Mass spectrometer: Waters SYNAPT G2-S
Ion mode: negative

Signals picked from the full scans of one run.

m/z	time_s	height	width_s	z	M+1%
351.055	53	7.8e6	10	1	13
167.021	53	5.6e6	8	-	-
175.024	53	3.8e6	8	-	-
205.034	53	1.6e6	8	-	-
236.023	53	8.4e5	10	-	-
173.987	55	6.5e6	8	-	-
178.018	57	8.5e6	8	-	-
173.009	57	7.0e6	26	-	-
129.019	57	5.1e6	23	1	6
180.030	57	1.6e6	8	-	-
328.044	59	1.1e6	6	-	-
260.023	61	1.7e6	9	-	-
324.073	61	1.1e6	15	1	20
249.007	63	2.7e6	11	-	-
303.029	63	8.3e5	9	-	-
236.970	63	7.8e5	9	-	-
117.019	63	5.6e5	9	-	-
263.022	66	3.5e6	13	1	11
161.045	66	1.1e6	11	-	-
174.077	66	8.9e5	13	-	-
222.007	68	2.8e6	15	1	10
272.991	70	4.5e6	19	-	-
381.034	70	2.6e6	6	1	14
283.067	70	1.8e6	6	1	13
187.023	70	7.4e5	12	-	-
279.995	72	4.9e6	10	1	11
192.982	72	1.6e6	15	1	6
261.042	72	1.4e6	12	1	15
193.031	72	5.6e5	18	-	-
273.990	74	5.5e5	16	-	-
160.991	76	3.4e6	15	-	-
254.981	76	3.0e6	19	-	-
271.989	76	2.8e6	12	-	-
204.981	76	2.6e6	10	1	8
335.090	76	1.7e6	12	1	15
188.986	76	1.4e6	17	-	-
202.071	76	7.1e5	10	-	-
325.105	78	1.5e6	8	1	15
268.048	78	1.2e6	10	1	13
227.017	78	7.2e5	17	-	-
